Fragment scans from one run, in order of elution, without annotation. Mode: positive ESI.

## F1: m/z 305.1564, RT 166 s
[
305.1562:100%
137.0584:53%
122.0340:6%
138.0605:6%
151.0378:5%
123.0441:5%
181.0604:4%
130.0648:2%
70.0643:2%
98.9733:2%
157.0730:2%
175.1164:2%
110.0686:2%
]

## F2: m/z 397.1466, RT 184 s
[
397.1466:100%
234.0854:36%
235.0922:24%
187.1421:9%
185.0419:6%
167.0691:4%
136.0767:4%
86.0949:4%
219.0658:3%
236.0924:3%
140.0691:3%
367.1331:3%
165.0551:2%
110.0695:2%
252.0992:2%
120.0789:2%
116.0685:2%
207.0344:2%
129.1018:2%
195.0596:2%
368.1471:2%
203.0677:2%
]

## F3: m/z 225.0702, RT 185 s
[
164.0691:100%
122.0589:27%
128.0464:13%
91.0534:12%
146.0591:11%
147.0446:9%
167.0709:8%
165.0710:7%
136.0471:7%
178.0588:6%
107.0475:6%
119.0493:5%
108.0450:5%
132.9928:4%
209.0791:4%
191.0006:4%
95.0485:4%
128.9830:3%
121.0663:3%
175.0369:3%
151.0403:3%
136.0716:3%
]

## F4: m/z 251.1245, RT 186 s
[
251.1237:100%
205.0131:11%
223.0260:10%
241.0379:9%
107.0484:8%
187.0284:5%
132.9944:5%
179.0350:5%
219.1482:5%
167.0405:5%
149.0201:5%
131.0437:4%
149.0582:4%
93.0687:4%
130.0641:4%
84.0824:4%
121.0596:3%
]

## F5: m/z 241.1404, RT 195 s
[
241.1406:100%
126.0543:57%
149.0957:12%
199.0617:10%
119.0844:9%
190.0489:9%
110.0688:8%
197.0493:8%
135.0780:8%
148.0403:7%
177.0515:7%
152.0699:7%
135.0408:6%
194.0780:6%
137.0573:6%
151.0273:6%
141.0564:5%
122.0673:5%
]

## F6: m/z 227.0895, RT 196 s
[
181.0492:100%
153.0536:26%
140.0456:24%
139.0571:13%
123.0402:9%
119.0832:9%
84.9581:8%
95.0478:8%
179.0682:8%
167.0694:8%
85.0296:7%
207.1503:7%
179.0371:7%
148.0589:6%
97.0645:6%
125.0573:6%
138.0295:6%
123.0794:6%
136.0744:6%
128.9823:6%
189.0459:5%
117.0383:5%
]

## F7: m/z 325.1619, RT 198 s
[
325.1608:100%
307.1490:35%
323.1459:33%
136.0748:13%
148.1115:12%
309.1618:10%
181.0968:10%
188.0688:9%
130.0621:9%
226.0486:9%
110.0704:9%
163.0861:9%
323.1071:8%
305.1363:8%
140.0672:8%
308.1533:8%
86.0980:8%
129.1010:7%
120.0770:7%
152.0725:7%
79.0544:7%
307.1169:6%
]

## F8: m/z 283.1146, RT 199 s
[
283.1133:100%
265.1397:49%
281.1341:31%
172.0614:17%
177.1356:11%
247.1461:10%
266.1455:9%
126.0542:8%
144.0654:6%
124.0857:6%
95.0581:5%
128.0699:4%
149.0973:4%
147.0786:4%
281.0926:4%
162.0622:4%
99.0428:4%
121.0680:4%
175.1180:3%
158.0079:3%
79.0528:3%
206.0328:3%
]

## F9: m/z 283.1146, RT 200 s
[
265.1395:100%
283.1149:51%
281.1336:33%
266.1417:12%
116.0684:8%
247.1362:7%
120.0810:6%
122.0821:5%
97.0640:5%
124.0838:5%
197.0532:5%
220.1046:5%
99.0445:4%
86.0956:4%
108.0428:4%
84.0790:4%
159.0672:4%
151.0398:4%
72.0805:4%
172.0601:4%
267.1141:4%
144.0807:4%
]

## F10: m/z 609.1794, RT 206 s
[
609.1808:100%
606.2250:56%
323.1457:20%
205.0470:19%
120.0803:15%
607.2245:14%
267.0826:13%
307.1131:9%
353.1621:9%
283.1433:8%
315.0887:8%
281.1360:8%
186.0866:7%
318.1793:7%
325.1627:7%
307.1579:7%
86.0954:6%
129.0652:6%
279.1293:6%
444.1734:6%
173.1296:5%
187.1084:5%
]

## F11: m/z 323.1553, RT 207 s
[
124.0744:100%
164.0699:13%
96.0800:12%
136.0733:9%
125.0782:8%
246.1120:8%
137.0587:7%
165.0524:6%
260.1258:6%
120.0787:6%
182.0813:5%
106.0653:5%
321.1319:5%
305.1351:5%
166.0515:4%
200.1058:4%
]

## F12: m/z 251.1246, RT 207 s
[
205.0168:100%
223.0268:95%
187.0054:72%
136.0741:58%
251.1230:49%
241.0379:37%
123.0427:29%
193.0216:19%
209.0370:17%
209.0938:16%
169.0213:16%
91.0527:15%
187.0347:15%
211.0329:13%
159.0771:13%
119.0484:13%
191.0801:12%
229.0383:12%
224.0310:11%
188.0076:11%
182.0773:11%
203.0689:11%
]

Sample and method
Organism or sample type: Homo sapiens
Instrument: maXis
Preparation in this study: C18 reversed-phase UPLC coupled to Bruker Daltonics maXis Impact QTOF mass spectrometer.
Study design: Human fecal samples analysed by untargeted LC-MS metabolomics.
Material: feces
Method: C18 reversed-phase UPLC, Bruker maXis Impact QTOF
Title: ONR - Human- QTOF
Accession: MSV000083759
